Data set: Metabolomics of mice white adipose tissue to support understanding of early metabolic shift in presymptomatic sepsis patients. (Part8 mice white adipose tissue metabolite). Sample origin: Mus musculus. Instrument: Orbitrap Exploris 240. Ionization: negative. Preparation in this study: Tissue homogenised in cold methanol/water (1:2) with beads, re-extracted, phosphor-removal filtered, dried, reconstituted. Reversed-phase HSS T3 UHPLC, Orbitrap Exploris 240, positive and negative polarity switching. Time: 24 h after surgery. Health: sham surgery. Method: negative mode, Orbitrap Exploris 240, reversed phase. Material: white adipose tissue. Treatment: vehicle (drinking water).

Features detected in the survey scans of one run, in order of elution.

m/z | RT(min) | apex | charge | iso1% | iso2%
207.012 | 6.77 | 8.1e4 | - | - | -
604.800 | 6.77 | 5.3e4 | - | - | -
289.895 | 6.77 | 3.7e4 | - | - | -
762.396 | 6.79 | 1.2e5 | 2 | 80 | -
168.989 | 6.79 | 7.8e4 | - | - | -
159.066 | 6.79 | 4.9e4 | - | - | -
115.076 | 6.79 | 4.5e4 | - | - | -
185.947 | 6.81 | 3.7e4 | - | - | -
937.130 | 6.81 | 3.0e4 | - | - | -
92.920 | 6.82 | 9.0e4 | - | - | -
328.224 | 6.82 | 7.6e4 | - | - | -
271.065 | 6.83 | 6.4e4 | - | - | -
367.012 | 6.84 | 7.6e4 | - | - | -
377.042 | 6.84 | 6.5e4 | - | - | -
102.934 | 6.84 | 4.9e4 | - | - | -
356.984 | 6.84 | 4.2e4 | - | - | -
159.893 | 6.84 | 3.0e4 | - | - | -
277.156 | 6.85 | 1.4e5 | - | - | -
146.961 | 6.85 | 7.9e4 | - | - | -
331.036 | 6.85 | 7.1e4 | - | - | -
230.140 | 6.85 | 5.3e4 | - | - | -
214.926 | 6.85 | 4.3e4 | - | - | -
380.165 | 6.85 | 3.0e4 | - | - | -
674.373 | 6.86 | 1.2e5 | - | - | -
236.979 | 6.86 | 1.0e5 | - | - | -
159.916 | 6.86 | 9.9e4 | - | - | -
301.914 | 6.86 | 9.0e4 | - | - | -
347.919 | 6.86 | 7.7e4 | - | - | -
357.948 | 6.86 | 6.8e4 | - | - | -
291.884 | 6.86 | 5.3e4 | - | - | -
337.890 | 6.86 | 4.9e4 | - | - | -
271.893 | 6.86 | 3.9e4 | - | - | -
311.943 | 6.87 | 6.3e4 | - | - | -
219.951 | 6.87 | 4.6e4 | - | - | -
133.907 | 6.88 | 7.3e4 | - | - | -
152.978 | 6.88 | 5.4e4 | - | - | -
271.929 | 6.89 | 6.0e4 | - | - | -
357.128 | 6.91 | 1.6e5 | - | - | -
243.135 | 6.91 | 9.6e4 | - | - | -
131.071 | 6.92 | 7.3e4 | - | - | -
191.932 | 6.92 | 3.3e4 | - | - | -
121.905 | 6.93 | 3.6e4 | - | - | -
462.186 | 6.94 | 1.2e5 | - | - | -
505.801 | 6.94 | 2.9e4 | - | - | -
138.907 | 6.95 | 1.2e5 | - | - | -
112.988 | 6.95 | 3.8e4 | - | - | -
333.178 | 6.96 | 8.5e4 | - | - | -
176.909 | 6.96 | 3.1e4 | - | - | -
514.325 | 6.97 | 6.3e4 | - | - | -
524.775 | 6.97 | 4.2e4 | - | - | -
487.306 | 6.97 | 4.2e4 | - | - | -
565.322 | 6.97 | 4.0e4 | - | - | -
101.981 | 6.98 | 5.4e4 | - | - | -
280.952 | 6.99 | 1.4e5 | - | - | -
253.919 | 6.99 | 1.4e5 | - | - | -
299.919 | 7.00 | 1.3e5 | - | - | -
752.336 | 7.00 | 9.0e4 | 2 | 97 | -
172.098 | 7.00 | 5.8e4 | - | - | -
196.025 | 7.00 | 4.8e4 | - | - | -
199.043 | 7.02 | 7.6e4 | - | - | -
103.040 | 7.02 | 5.8e4 | - | - | -
163.040 | 7.02 | 3.4e4 | - | - | -
180.989 | 7.03 | 1.2e5 | - | - | -
443.288 | 7.03 | 1.0e5 | - | - | -
133.906 | 7.03 | 6.3e4 | - | - | -
137.024 | 7.03 | 4.2e4 | - | - | -
324.007 | 7.05 | 5.8e4 | - | - | -
241.054 | 7.05 | 3.8e4 | - | - | -
274.112 | 7.05 | 3.0e4 | - | - | -
557.331 | 7.06 | 7.1e4 | - | - | -
334.036 | 7.06 | 7.1e4 | - | - | -
157.087 | 7.06 | 5.3e4 | - | - | -
154.974 | 7.06 | 3.8e4 | - | - | -
514.325 | 7.07 | 7.0e4 | - | - | -
487.306 | 7.07 | 5.6e4 | - | - | -
342.240 | 7.07 | 5.5e4 | - | - | -
217.108 | 7.07 | 4.2e4 | - | - | -
182.989 | 7.08 | 9.8e4 | - | - | -
285.080 | 7.08 | 7.5e4 | - | - | -
255.087 | 7.09 | 7.1e4 | - | - | -
230.986 | 7.10 | 1.4e5 | - | - | -
257.103 | 7.10 | 3.4e4 | - | - | -
843.903 | 7.14 | 6.9e4 | 2 | 102 | -
213.015 | 7.15 | 5.1e4 | - | - | -
356.255 | 7.15 | 4.5e4 | - | - | -
253.145 | 7.15 | 3.7e4 | - | - | -
390.907 | 7.15 | 3.6e4 | - | - | -
390.240 | 7.16 | 9.0e4 | - | - | -
222.950 | 7.16 | 3.2e4 | - | - | -
343.140 | 7.17 | 7.0e4 | - | - | -
142.914 | 7.18 | 6.9e4 | - | - | -
832.426 | 7.18 | 6.0e4 | 2 | 100 | -
133.907 | 7.18 | 5.9e4 | - | - | -
195.103 | 7.18 | 5.4e4 | - | - | -
347.193 | 7.18 | 4.1e4 | - | - | -
430.021 | 7.18 | 3.3e4 | - | - | -
119.908 | 7.19 | 1.0e5 | - | - | -
398.191 | 7.19 | 7.5e4 | - | - | -
163.897 | 7.19 | 4.9e4 | - | - | -
151.113 | 7.19 | 4.6e4 | - | - | -
186.904 | 7.19 | 3.9e4 | - | - | -
134.895 | 7.19 | 3.7e4 | - | - | -
171.947 | 7.19 | 3.3e4 | - | - | -
410.812 | 7.19 | 3.1e4 | - | - | -
197.963 | 7.20 | 1.2e5 | - | - | -
102.934 | 7.20 | 4.7e4 | - | - | -
375.166 | 7.22 | 2.9e4 | - | - | -
167.108 | 7.24 | 6.8e4 | - | - | -
294.982 | 7.24 | 4.7e4 | - | - | -
230.986 | 7.24 | 3.6e4 | - | - | -
271.119 | 7.24 | 3.6e4 | - | - | -
175.097 | 7.24 | 3.0e4 | - | - | -
185.082 | 7.25 | 1.5e5 | - | - | -
183.005 | 7.25 | 1.2e5 | - | - | -
121.029 | 7.25 | 4.7e4 | - | - | -
243.124 | 7.26 | 9.6e4 | - | - | -
309.963 | 7.27 | 1.3e5 | - | - | -
249.032 | 7.27 | 1.2e5 | - | - | -
611.414 | 7.27 | 7.4e4 | - | - | -
316.213 | 7.27 | 7.4e4 | - | - | -
299.935 | 7.27 | 5.9e4 | - | - | -
102.934 | 7.27 | 3.9e4 | - | - | -
125.097 | 7.28 | 1.4e5 | - | - | -
209.079 | 7.28 | 8.1e4 | - | - | -
287.022 | 7.28 | 6.5e4 | - | - | -
205.035 | 7.28 | 4.1e4 | - | - | -
355.010 | 7.28 | 3.3e4 | - | - | -
305.012 | 7.28 | 3.0e4 | - | - | -
241.039 | 7.29 | 1.0e5 | - | - | -
299.096 | 7.29 | 7.1e4 | - | - | -
332.020 | 7.29 | 4.8e4 | - | - | -
224.027 | 7.29 | 3.8e4 | - | - | -
255.124 | 7.29 | 3.7e4 | - | - | -
339.956 | 7.29 | 3.6e4 | - | - | -
343.139 | 7.29 | 3.1e4 | - | - | -
155.071 | 7.30 | 4.5e4 | - | - | -
231.124 | 7.32 | 2.8e4 | - | - | -
348.051 | 7.33 | 7.5e4 | - | - | -
255.070 | 7.33 | 7.1e4 | - | - | -
271.166 | 7.33 | 5.6e4 | - | - | -
338.023 | 7.33 | 4.6e4 | - | - | -
275.150 | 7.34 | 3.5e4 | - | - | -
145.087 | 7.35 | 8.3e4 | - | - | -
303.145 | 7.36 | 7.4e4 | - | - | -
299.027 | 7.37 | 1.5e5 | - | - | -
300.026 | 7.37 | 3.0e4 | - | - | -
258.171 | 7.37 | 2.8e4 | - | - | -
357.196 | 7.38 | 1.0e5 | - | - | -
255.062 | 7.39 | 9.1e4 | - | - | -
371.255 | 7.39 | 5.8e4 | - | - | -
102.934 | 7.39 | 4.6e4 | - | - | -
259.119 | 7.39 | 3.2e4 | - | - | -
199.098 | 7.39 | 3.1e4 | - | - | -
267.124 | 7.39 | 2.8e4 | - | - | -
385.961 | 7.41 | 9.1e4 | - | - | -
241.039 | 7.41 | 6.3e4 | - | - | -
625.430 | 7.41 | 5.2e4 | - | - | -
185.082 | 7.42 | 1.3e5 | - | - | -
360.239 | 7.43 | 9.5e4 | - | - | -
273.134 | 7.43 | 2.8e4 | - | - | -
210.077 | 7.44 | 7.2e4 | - | - | -
251.129 | 7.44 | 5.1e4 | - | - | -
239.990 | 7.46 | 6.0e4 | - | - | -
102.934 | 7.46 | 4.7e4 | - | - | -
313.112 | 7.46 | 3.9e4 | - | - | -
102.957 | 7.46 | 3.5e4 | - | - | -
431.030 | 7.46 | 3.4e4 | - | - | -
415.954 | 7.46 | 3.3e4 | - | - | -
403.197 | 7.46 | 3.2e4 | - | - | -
257.140 | 7.46 | 2.9e4 | - | - | -
152.035 | 7.47 | 5.1e4 | - | - | -
165.979 | 7.49 | 1.4e5 | - | - | -
342.228 | 7.51 | 6.3e4 | - | - | -
253.144 | 7.51 | 3.4e4 | - | - | -
133.907 | 7.52 | 4.7e4 | - | - | -
213.113 | 7.52 | 3.0e4 | - | - | -
269.085 | 7.54 | 7.4e4 | - | - | -
185.118 | 7.55 | 1.0e5 | - | - | -
188.951 | 7.55 | 9.2e4 | - | - | -
294.065 | 7.56 | 7.0e4 | - | - | -
174.865 | 7.56 | 2.9e4 | - | - | -
690.694 | 7.56 | 2.8e4 | - | - | -
417.213 | 7.57 | 8.6e4 | - | - | -
388.271 | 7.58 | 5.2e4 | - | - | -
345.155 | 7.59 | 1.1e5 | - | - | -
152.035 | 7.59 | 7.7e4 | - | - | -
287.150 | 7.59 | 4.8e4 | - | - | -
511.819 | 7.59 | 3.0e4 | - | - | -
159.103 | 7.62 | 5.3e4 | - | - | -
101.981 | 7.63 | 5.3e4 | - | - | -
442.167 | 7.63 | 4.4e4 | - | - | -
687.755 | 7.63 | 2.8e4 | - | - | -
221.082 | 7.64 | 8.6e4 | - | - | -
251.096 | 7.64 | 4.4e4 | - | - | -
152.978 | 7.64 | 3.7e4 | - | - | -
239.129 | 7.65 | 3.3e4 | - | - | -
489.825 | 7.65 | 3.1e4 | - | - | -
102.934 | 7.66 | 7.2e4 | - | - | -
133.907 | 7.67 | 7.5e4 | - | - | -
241.145 | 7.67 | 2.9e4 | - | - | -
